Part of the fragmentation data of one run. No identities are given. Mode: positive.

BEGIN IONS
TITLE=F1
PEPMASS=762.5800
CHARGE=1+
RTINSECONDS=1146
184.0408 100
185.0283 56
186.0313 56
187.0285 12
END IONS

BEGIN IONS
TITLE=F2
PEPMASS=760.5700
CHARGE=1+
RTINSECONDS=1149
184.0637 100
185.0459 26
186.0267 11
END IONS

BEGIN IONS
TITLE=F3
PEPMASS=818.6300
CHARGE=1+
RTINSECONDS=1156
184.0147 100
635.6022 5
677.5731 5
759.5173 17
760.6725 32
780.5768 5
END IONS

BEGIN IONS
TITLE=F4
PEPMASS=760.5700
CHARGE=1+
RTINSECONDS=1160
183.9989 100
185.0193 30
186.0376 10
END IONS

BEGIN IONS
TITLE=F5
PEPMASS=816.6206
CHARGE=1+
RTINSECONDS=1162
184.1524 77
504.0948 8
505.1772 8
526.3265 5
550.3450 13
631.5325 32
674.8936 16
675.5422 40
757.5844 18
758.6024 100
END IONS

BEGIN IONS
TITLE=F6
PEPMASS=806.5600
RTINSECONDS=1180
146.9817 42
184.0732 6
491.2525 3
601.5187 23
623.5005 100
747.4935 57
806.5673 32
END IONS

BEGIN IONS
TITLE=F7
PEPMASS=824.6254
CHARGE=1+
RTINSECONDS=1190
184.1376 4
415.3958 9
544.5084 35
570.5056 9
641.6215 3
765.4869 18
766.5950 100
792.6591 14
END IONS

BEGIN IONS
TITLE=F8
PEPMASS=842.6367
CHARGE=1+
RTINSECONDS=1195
184.1117 12
458.3770 7
657.7094 13
701.7476 4
783.5919 30
784.6639 100
END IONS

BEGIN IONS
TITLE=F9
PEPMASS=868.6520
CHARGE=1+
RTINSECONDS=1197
462.4555 3
685.5658 4
725.2014 4
808.6233 15
809.5928 20
810.6328 100
END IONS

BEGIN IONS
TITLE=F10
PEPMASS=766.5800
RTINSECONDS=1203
184.0224 37
526.3165 4
625.5309 100
705.5280 4
706.5076 38
707.4808 19
END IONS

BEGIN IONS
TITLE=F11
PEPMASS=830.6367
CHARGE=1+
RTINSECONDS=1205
146.9814 25
184.0734 81
389.1460 7
445.2658 11
516.9456 8
644.5695 9
646.5572 12
647.5620 100
685.5302 8
771.5556 20
END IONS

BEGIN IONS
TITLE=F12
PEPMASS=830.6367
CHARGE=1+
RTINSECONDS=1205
184.0253 6
504.2809 10
647.5708 9
771.5280 100
772.5969 74
791.5992 3
794.5791 4
812.5615 3
END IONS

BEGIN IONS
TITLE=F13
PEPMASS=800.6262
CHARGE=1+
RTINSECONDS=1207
184.1061 33
185.0447 7
520.3765 30
741.6353 5
742.6464 100
768.6272 11
END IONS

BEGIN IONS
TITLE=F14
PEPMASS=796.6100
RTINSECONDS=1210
184.0589 100
185.0232 17
612.5494 4
736.5618 21
737.5491 6
END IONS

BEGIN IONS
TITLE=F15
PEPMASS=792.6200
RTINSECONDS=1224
184.0473 16
651.6166 6
733.5715 17
734.5956 100
END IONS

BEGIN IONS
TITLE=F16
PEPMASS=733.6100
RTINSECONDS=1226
184.0203 100
185.0369 32
186.0449 14
715.5927 14
END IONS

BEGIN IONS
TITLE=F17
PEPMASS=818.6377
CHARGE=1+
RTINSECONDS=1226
184.0924 25
677.5411 4
759.5442 30
760.5795 100
END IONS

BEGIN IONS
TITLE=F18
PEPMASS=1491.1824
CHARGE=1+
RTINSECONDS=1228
731.5737 54
745.6986 4
760.5713 75
774.5878 8
943.6265 100
END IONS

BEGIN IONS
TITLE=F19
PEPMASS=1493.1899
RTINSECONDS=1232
731.6459 27
732.6696 50
733.6608 29
760.6506 42
761.6589 70
762.6516 35
775.8119 8
943.6628 40
944.6860 100
945.7140 64
END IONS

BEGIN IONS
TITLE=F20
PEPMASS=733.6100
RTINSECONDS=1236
184.0733 100
185.0770 27
186.0777 10
END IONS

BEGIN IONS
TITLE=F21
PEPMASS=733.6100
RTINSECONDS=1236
184.0895 100
185.0823 30
186.1544 12
715.6501 17
END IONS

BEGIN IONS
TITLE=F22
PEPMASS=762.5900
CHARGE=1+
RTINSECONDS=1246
184.0285 100
185.0143 29
186.0443 11
378.2353 11
385.3020 4
END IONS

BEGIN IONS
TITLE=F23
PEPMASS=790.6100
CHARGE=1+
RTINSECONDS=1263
124.9998 4
184.0732 100
185.0769 40
186.0777 41
187.0811 9
END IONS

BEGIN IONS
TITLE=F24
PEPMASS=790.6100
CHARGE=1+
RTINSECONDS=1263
184.0675 100
185.0683 46
186.0402 41
187.1500 8
649.6130 3
747.5101 4
END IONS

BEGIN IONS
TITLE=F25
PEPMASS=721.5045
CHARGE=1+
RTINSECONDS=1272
184.0989 100
185.0931 7
280.2950 20
281.3257 11
482.4973 4
580.5390 3
596.6168 4
597.6390 11
605.4471 3
663.4716 5
END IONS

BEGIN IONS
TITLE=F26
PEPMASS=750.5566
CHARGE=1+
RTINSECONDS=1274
146.9816 10
184.0732 59
185.0771 12
186.0777 4
387.2893 4
439.2014 4
495.2659 71
551.3285 100
607.3914 60
663.4534 13
END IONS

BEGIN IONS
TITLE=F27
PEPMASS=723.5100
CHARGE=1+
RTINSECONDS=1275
184.0571 11
185.0968 7
598.4870 14
599.5797 30
607.3600 5
608.3762 8
625.5621 16
663.4686 31
664.4294 100
705.7889 6
END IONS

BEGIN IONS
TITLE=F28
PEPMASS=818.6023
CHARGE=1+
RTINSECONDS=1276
184.0630 100
508.3802 3
550.3112 17
633.5676 11
677.6986 4
759.5289 73
775.4634 4
END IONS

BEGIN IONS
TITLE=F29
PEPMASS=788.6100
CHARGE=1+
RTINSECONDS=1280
184.0086 100
184.9714 21
185.9743 6
END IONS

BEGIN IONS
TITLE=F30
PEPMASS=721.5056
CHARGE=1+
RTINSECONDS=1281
184.0732 100
185.0769 26
186.0776 17
END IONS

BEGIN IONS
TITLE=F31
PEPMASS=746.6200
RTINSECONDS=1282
184.0133 100
185.0163 14
603.5966 4
604.6511 8
605.5291 43
728.6944 10
END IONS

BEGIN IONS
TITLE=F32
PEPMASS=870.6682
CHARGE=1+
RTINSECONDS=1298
687.7071 7
811.6097 35
812.6552 100
END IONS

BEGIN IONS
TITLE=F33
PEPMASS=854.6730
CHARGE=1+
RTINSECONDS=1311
184.0885 8
494.4035 5
520.3294 6
769.6473 11
794.6552 4
795.7325 15
796.7070 100
822.7153 9
824.7165 4
836.5872 5
END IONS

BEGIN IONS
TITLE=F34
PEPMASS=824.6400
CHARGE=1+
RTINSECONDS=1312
184.0198 100
185.0226 25
186.0167 10
641.5270 4
764.5782 7
765.5015 17
END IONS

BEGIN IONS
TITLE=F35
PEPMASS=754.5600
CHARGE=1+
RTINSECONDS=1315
361.2355 15
362.2450 24
363.2263 15
392.2743 67
393.2559 100
394.2527 53
735.6526 6
736.5619 29
END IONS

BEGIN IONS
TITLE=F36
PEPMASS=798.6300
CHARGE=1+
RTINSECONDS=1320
184.0807 100
185.0564 13
END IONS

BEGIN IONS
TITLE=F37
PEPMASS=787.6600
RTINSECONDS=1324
184.1019 100
185.0974 24
186.1479 8
768.8536 4
769.7441 17
END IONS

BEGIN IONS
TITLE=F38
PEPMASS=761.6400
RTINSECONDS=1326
184.0219 100
185.0210 27
186.0137 11
743.6586 20
END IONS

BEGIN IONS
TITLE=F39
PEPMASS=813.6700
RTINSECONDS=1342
184.0620 100
185.0405 27
186.0979 8
794.8103 8
795.7724 19
END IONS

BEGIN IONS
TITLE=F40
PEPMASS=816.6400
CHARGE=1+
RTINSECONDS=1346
184.0130 100
184.9883 23
186.0103 11
773.4940 4
END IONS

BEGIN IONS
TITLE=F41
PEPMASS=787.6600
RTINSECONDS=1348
184.0507 100
185.0518 20
186.1436 6
768.6397 3
769.7633 14
END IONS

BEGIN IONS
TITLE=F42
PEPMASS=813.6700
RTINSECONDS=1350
184.0688 100
185.0852 23
186.1013 10
755.6168 10
794.6021 4
795.7265 17
END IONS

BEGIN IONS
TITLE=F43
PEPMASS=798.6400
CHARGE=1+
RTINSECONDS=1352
184.0224 100
656.6708 3
657.5510 20
738.4863 5
739.5061 5
END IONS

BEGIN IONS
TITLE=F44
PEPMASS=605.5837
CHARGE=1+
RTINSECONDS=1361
299.2097 77
300.2390 3
346.3169 70
569.5886 5
570.5500 86
587.9518 11
588.5716 100
END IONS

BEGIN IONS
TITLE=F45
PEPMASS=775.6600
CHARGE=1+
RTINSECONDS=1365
184.0474 100
185.0474 27
186.0496 9
756.6777 4
757.7479 17
END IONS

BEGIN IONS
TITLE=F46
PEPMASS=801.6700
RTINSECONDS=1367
184.0799 100
185.0682 25
186.0930 9
414.3801 4
759.5768 9
782.5629 5
783.8197 20
END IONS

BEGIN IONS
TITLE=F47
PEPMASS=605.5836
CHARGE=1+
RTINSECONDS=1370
195.1218 11
264.3073 8
265.2601 7
299.2708 69
345.4080 6
346.3531 66
392.4377 7
570.5858 81
587.5505 25
588.5823 100
END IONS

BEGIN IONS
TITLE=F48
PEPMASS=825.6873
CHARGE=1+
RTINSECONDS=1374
183.9974 100
185.0066 4
765.5686 7
766.5603 26
807.7320 19
END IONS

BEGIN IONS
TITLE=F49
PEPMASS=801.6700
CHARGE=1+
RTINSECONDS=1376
184.0441 100
185.0351 23
186.0714 7
782.6541 5
783.7159 16
END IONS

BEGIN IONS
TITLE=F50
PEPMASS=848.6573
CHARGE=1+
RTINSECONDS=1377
124.9998 4
184.0733 100
283.2631 34
311.2946 36
665.6039 3
END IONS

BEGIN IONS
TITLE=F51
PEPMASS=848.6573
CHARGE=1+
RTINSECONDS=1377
183.9913 42
283.1942 86
311.2235 100
526.2637 8
788.5694 17
789.5612 27
END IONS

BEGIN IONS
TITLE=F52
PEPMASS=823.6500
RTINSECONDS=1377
146.9817 5
184.0732 100
185.0770 12
638.5846 5
639.5878 14
640.5917 53
763.5811 10
764.5839 64
823.6541 22
END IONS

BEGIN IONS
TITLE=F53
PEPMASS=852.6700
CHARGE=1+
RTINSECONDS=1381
183.9841 100
185.0219 23
185.9873 8
792.5427 6
793.5397 17
END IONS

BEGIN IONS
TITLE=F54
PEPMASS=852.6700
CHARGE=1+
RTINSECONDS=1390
184.0173 100
185.0600 21
185.9981 7
669.6813 6
792.6138 13
793.5752 60
822.4754 5
END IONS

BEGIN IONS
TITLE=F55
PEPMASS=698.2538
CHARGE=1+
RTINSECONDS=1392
149.0449 54
167.0556 9
207.0325 12
221.0845 100
225.0430 76
239.0951 41
281.0511 38
295.1033 30
299.0617 36
369.1222 10
END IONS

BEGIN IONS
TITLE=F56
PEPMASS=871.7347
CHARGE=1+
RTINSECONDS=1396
184.0218 5
268.0424 23
524.5538 7
633.5303 6
688.6417 13
787.6525 15
812.6323 21
813.6093 100
826.4229 5
853.7068 25
END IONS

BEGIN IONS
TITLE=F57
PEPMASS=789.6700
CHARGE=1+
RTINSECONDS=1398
184.0317 100
185.0424 24
186.0440 8
770.6719 5
771.6683 17
END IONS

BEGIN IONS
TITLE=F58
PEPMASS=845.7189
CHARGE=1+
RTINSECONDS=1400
184.0730 100
185.0760 7
243.0844 6
268.1281 10
318.9402 6
334.9902 6
358.2737 6
544.2435 7
555.0942 6
741.1547 5
END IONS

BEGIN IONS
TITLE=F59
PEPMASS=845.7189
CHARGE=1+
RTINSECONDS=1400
184.1269 100
186.1327 19
268.1334 51
311.3790 21
461.4479 21
671.1669 22
787.6266 40
827.6650 86
836.5853 60
837.6470 24
END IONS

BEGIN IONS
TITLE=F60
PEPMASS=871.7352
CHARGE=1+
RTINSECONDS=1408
268.1099 7
587.6484 10
651.8284 8
688.8456 8
747.7808 7
787.7370 20
795.7465 7
812.6138 57
813.6344 100
852.7994 7
END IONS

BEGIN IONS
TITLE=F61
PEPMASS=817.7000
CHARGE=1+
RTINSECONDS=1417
184.0548 100
185.0657 27
186.0735 10
799.7411 14
817.6885 5
END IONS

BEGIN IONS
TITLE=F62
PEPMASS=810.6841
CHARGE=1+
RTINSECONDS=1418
146.9818 21
184.0733 91
626.5845 70
627.5884 100
750.5767 28
751.5807 47
END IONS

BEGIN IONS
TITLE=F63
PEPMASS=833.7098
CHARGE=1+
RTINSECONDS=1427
184.0506 100
448.3978 11
449.3757 11
774.6161 16
804.0979 12
804.7612 8
815.7163 11
END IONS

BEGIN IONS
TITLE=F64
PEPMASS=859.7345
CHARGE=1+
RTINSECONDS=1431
92.0834 3
101.1301 3
184.0733 100
242.1647 3
340.9542 3
385.2732 13
386.2756 11
475.3702 6
713.9054 3
841.0895 3
END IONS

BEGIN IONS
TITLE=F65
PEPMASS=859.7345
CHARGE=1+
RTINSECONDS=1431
184.1315 14
385.2639 13
386.2867 16
474.3590 100
475.3750 97
603.4802 6
718.7551 8
824.1454 6
829.4069 8
841.8003 53
END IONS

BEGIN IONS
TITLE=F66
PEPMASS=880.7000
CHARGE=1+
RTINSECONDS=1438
184.0778 100
185.0650 18
186.0584 4
593.5640 3
END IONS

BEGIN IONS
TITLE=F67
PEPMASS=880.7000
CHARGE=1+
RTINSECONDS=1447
184.0256 100
185.0145 19
186.0355 9
593.5364 3
820.7847 6
821.6176 6
END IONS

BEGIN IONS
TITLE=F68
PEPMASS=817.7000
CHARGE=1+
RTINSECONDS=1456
184.0192 100
184.9815 27
186.0122 9
799.6066 26
END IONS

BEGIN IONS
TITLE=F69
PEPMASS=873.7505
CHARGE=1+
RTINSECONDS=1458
184.0850 9
268.1626 12
273.1208 8
635.5360 15
789.8190 48
815.7294 100
830.7035 8
856.0977 13
856.7838 14
860.0481 9
END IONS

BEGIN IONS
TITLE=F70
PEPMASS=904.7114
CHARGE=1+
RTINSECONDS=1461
184.0453 100
592.5884 7
720.6908 4
721.7824 6
843.7729 7
844.7269 98
845.7016 52
904.7025 4
END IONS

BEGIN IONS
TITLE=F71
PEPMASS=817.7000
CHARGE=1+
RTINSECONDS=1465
184.0927 100
185.0874 31
186.0985 11
799.7515 31
END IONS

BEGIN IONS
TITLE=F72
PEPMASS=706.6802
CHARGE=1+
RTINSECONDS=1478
114.9300 23
141.0457 28
184.0734 52
247.2868 25
262.2514 49
337.2275 24
454.2185 47
527.4120 27
580.3619 100
593.5134 25
END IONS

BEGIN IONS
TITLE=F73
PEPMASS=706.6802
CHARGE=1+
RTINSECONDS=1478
579.3026 20
580.4050 87
581.3735 12
609.6306 9
630.6590 57
646.5172 10
648.6282 100
670.7339 10
688.6003 35
689.4996 20
END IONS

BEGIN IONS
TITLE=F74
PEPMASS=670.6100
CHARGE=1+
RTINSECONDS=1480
652.6583 100
END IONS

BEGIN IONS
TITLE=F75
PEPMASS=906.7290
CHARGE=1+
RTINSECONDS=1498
184.0322 72
597.4700 7
620.5312 6
723.7596 9
824.7056 10
838.7544 6
845.7975 10
846.6506 100
847.6102 60
889.6768 6
END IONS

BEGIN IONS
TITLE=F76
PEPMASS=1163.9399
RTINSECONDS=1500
851.7532 28
975.9301 34
1075.8856 38
1078.6653 27
1081.7688 32
1104.0353 28
1105.4543 100
1106.4221 29
1127.9662 49
1146.1532 55
END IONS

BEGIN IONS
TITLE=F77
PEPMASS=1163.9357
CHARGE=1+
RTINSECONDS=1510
837.8985 43
863.8089 48
865.8693 41
975.3904 53
1078.3157 50
1103.8226 100
1105.6031 89
1120.2588 34
1145.8453 72
1146.8146 54
END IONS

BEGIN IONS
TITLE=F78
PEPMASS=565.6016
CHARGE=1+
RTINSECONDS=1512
270.3272 100
271.3349 14
END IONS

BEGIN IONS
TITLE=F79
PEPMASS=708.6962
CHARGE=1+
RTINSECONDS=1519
632.6923 59
648.7156 3
650.6252 100
651.3190 5
653.2369 4
690.8630 5
691.6060 9
END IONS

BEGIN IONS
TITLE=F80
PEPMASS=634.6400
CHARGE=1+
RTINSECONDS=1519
252.2687 9
253.2719 11
264.2686 76
265.2719 100
266.2745 31
282.2790 16
283.2824 23
284.2850 8
616.6346 9
634.6407 5
END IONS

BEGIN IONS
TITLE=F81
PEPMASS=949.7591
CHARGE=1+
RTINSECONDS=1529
809.7779 26
833.7592 13
864.6686 47
867.7270 100
881.7764 14
889.7482 32
890.7452 33
891.7873 24
931.6682 34
932.7365 56
END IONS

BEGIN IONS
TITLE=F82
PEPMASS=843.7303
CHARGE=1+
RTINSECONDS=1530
184.0469 100
539.3963 8
563.4344 23
565.5473 10
619.5588 9
621.6478 7
645.7502 9
719.6884 18
783.6525 18
825.7571 43
END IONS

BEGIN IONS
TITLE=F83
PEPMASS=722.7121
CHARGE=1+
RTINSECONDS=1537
397.3968 19
598.5054 46
599.5804 18
638.0595 15
646.7028 42
662.6429 17
664.6573 100
687.7543 21
704.5823 63
705.6106 38
END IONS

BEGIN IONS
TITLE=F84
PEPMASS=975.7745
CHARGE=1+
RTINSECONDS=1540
835.8015 81
836.7029 42
851.8602 69
890.6274 82
893.6243 42
915.7773 99
916.8748 35
917.7476 69
939.6466 35
957.8631 100
END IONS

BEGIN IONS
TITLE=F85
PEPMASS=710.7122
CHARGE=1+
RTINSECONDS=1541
95.0851 18
109.1018 18
311.2950 100
327.2237 21
336.1181 17
437.3565 28
438.4578 19
508.7647 21
551.4984 38
633.0087 17
END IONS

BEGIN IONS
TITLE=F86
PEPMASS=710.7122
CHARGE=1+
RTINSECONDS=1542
343.3662 11
411.4333 18
437.4879 19
439.3713 12
551.6578 12
625.3840 9
652.5217 16
692.7797 24
693.5975 18
710.7076 100
END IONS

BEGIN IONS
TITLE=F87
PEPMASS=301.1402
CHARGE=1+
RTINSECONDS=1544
187.1464 5
203.1614 4
219.1684 4
226.1677 5
241.0039 6
245.0317 8
265.2536 5
270.9164 3
283.2535 28
301.1428 100
END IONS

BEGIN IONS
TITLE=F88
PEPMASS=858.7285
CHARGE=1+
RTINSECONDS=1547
184.0343 100
547.4910 13
549.4895 20
575.5300 7
594.5601 4
717.6762 7
799.5860 7
823.7445 4
840.7316 7
841.6943 20
END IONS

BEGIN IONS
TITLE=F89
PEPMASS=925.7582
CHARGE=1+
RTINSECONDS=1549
146.9823 14
184.0732 100
185.0762 12
456.7788 9
611.5018 9
626.5092 9
641.5110 15
642.5195 23
865.8098 9
906.8821 15
END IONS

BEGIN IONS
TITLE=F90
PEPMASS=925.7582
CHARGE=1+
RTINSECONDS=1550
643.5172 4
809.5869 6
840.5740 11
865.7078 17
866.7318 10
867.6013 12
907.0079 4
907.9072 11
908.7883 16
925.7610 100
END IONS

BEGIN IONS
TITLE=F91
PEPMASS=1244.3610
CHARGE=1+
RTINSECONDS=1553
880.7474 18
1016.8612 24
1115.4210 30
1160.9119 28
1186.4990 35
1192.5575 19
1202.2258 31
1204.7162 29
1226.9902 100
1227.9465 40
END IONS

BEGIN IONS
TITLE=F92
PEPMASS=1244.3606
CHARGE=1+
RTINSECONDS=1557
882.1393 10
922.7372 11
1101.1974 12
1112.9552 13
1159.0212 14
1162.3195 19
1184.2561 31
1186.2526 14
1225.9751 100
1227.1787 69
END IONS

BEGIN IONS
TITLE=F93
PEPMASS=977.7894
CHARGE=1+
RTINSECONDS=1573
673.4695 13
837.5732 27
853.8553 51
892.6133 100
895.7352 35
917.6424 56
918.7197 21
919.6613 33
959.9759 30
960.6829 66
END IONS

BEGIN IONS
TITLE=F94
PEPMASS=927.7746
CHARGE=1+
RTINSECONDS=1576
184.0733 100
185.0766 10
600.5044 13
621.4799 12
622.4833 12
624.4965 12
645.4781 14
646.4814 18
647.4880 13
910.6624 38
END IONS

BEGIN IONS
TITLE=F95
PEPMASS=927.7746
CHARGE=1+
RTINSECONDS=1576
620.4543 16
621.4397 21
622.4539 24
623.4432 21
645.4205 34
646.4470 32
647.4861 17
648.4205 15
909.9932 37
910.7115 100
END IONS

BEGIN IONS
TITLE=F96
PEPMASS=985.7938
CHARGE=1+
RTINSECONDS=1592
900.6671 100
901.3304 6
925.6844 19
927.7848 5
967.8198 3
END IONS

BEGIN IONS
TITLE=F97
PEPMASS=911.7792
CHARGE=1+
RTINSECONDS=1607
151.8340 58
212.1784 73
231.1872 72
333.8898 78
571.8869 66
613.2396 74
644.9589 76
646.4708 81
779.0475 65
851.7136 100
END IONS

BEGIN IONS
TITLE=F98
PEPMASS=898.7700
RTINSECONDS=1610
598.5255 3
599.5629 14
600.5370 33
601.5157 29
863.8159 4
880.8199 25
881.7675 100
END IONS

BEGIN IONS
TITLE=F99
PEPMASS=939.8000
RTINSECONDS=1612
597.5060 30
599.5774 31
609.6449 28
610.7889 36
659.6968 38
879.9764 100
881.0611 23
921.1306 44
922.0422 43
923.0569 35
END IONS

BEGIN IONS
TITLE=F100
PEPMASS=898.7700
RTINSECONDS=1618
597.4947 4
598.4810 12
599.4735 17
600.5045 17
601.4952 21
602.4984 14
603.4828 15
863.7291 7
880.7481 12
881.7193 100
END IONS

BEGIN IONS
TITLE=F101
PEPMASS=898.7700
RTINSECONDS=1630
575.5742 30
576.5587 77
577.5170 71
600.5388 10
601.5252 11
624.5487 14
625.5370 20
863.8654 6
880.8174 12
881.8035 100
END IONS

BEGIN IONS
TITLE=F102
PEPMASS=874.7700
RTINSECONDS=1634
574.5476 14
575.5524 25
576.5562 39
577.5531 35
600.5684 20
601.5587 27
602.5761 14
603.5533 15
857.0868 22
857.8245 100
END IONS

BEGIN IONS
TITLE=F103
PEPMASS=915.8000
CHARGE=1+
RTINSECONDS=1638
576.6105 44
611.5641 100
633.5508 44
634.6605 29
635.6357 45
636.6345 26
637.5846 32
645.6100 26
855.7906 25
897.8303 39
END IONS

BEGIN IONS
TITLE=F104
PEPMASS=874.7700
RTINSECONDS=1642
575.5186 13
576.5045 26
577.5007 28
578.4810 8
579.5870 7
600.5013 23
601.4989 30
839.7599 8
856.8639 7
857.7313 100
END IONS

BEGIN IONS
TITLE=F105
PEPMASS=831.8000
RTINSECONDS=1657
225.2213 6
226.2244 4
272.2961 4
273.2994 4
523.4722 13
524.4752 40
525.4784 42
570.5473 22
571.5508 85
572.5534 100
END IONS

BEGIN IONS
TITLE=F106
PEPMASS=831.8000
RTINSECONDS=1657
523.5807 11
524.5528 35
525.5209 32
570.6927 26
571.6413 85
572.5812 100
814.8652 10
END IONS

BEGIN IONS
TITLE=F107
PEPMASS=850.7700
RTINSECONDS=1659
549.5654 33
550.5386 97
551.5037 100
575.5458 19
576.5579 76
577.5343 100
578.5158 43
579.5232 53
605.5858 15
833.7543 38
END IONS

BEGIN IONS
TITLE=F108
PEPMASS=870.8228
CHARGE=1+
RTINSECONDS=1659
405.3359 23
575.7266 30
588.6960 60
590.7081 29
597.5626 55
599.5177 49
600.6010 86
835.5355 28
852.8839 60
853.7256 100
END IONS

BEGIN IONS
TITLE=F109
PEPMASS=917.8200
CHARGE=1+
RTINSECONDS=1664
578.6620 11
601.6082 5
613.8464 5
635.6078 9
636.6597 6
637.7454 8
647.6251 11
899.2873 5
900.1806 15
917.8227 100
END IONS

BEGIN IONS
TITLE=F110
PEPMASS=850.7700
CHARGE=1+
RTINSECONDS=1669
550.5684 7
551.5474 34
552.5513 81
553.5388 84
575.5961 23
576.5583 88
577.5406 100
578.5443 8
579.5571 10
833.8082 13
END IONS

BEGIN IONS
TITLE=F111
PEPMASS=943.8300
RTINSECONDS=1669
575.4816 30
613.6349 35
639.6618 31
640.7687 24
661.4932 61
662.6957 34
673.5360 35
687.6641 29
925.9196 100
926.8898 33
END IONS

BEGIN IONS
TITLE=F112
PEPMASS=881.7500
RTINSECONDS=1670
578.6135 7
597.5897 33
598.5848 68
599.5764 44
600.5750 71
601.5566 17
602.5812 9
623.5942 39
624.5765 100
625.5536 21
END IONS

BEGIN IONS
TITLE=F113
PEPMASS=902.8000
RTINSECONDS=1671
600.6040 14
601.5997 25
602.6113 33
603.6233 44
604.6053 26
605.5873 30
629.6255 7
867.8784 9
884.8363 8
885.8556 100
END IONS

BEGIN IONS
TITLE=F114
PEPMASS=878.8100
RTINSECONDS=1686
577.6407 32
578.6112 100
579.5792 99
603.6023 14
604.6089 52
605.5992 60
860.9020 3
861.8747 23
END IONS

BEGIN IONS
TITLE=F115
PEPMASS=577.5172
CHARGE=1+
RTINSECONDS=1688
135.0522 4
137.0571 3
149.0918 3
239.1588 19
247.1906 11
265.1920 46
313.2257 11
321.2683 8
503.4536 5
577.5121 100
END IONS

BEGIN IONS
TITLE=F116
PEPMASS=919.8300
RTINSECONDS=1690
578.5974 31
610.7101 24
635.7612 44
637.7462 77
638.5352 63
639.6597 23
788.6764 28
863.7945 29
902.1098 100
903.0316 38
END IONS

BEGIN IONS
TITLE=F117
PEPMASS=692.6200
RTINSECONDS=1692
369.3767 37
370.4374 100
371.4128 42
674.6805 6
675.6581 28
END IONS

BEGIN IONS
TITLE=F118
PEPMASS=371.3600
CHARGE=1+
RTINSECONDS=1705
162.1548 40
216.2271 40
234.2479 43
243.2511 45
244.2806 100
258.2761 67
259.2701 44
260.2827 69
274.3101 56
288.3096 66
END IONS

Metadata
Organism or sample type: Homo sapiens
MS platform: LTQ Velos ETD
Clinical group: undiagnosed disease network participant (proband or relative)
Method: LC-MS/MS lipidomics positive mode
Material: blood plasma
Data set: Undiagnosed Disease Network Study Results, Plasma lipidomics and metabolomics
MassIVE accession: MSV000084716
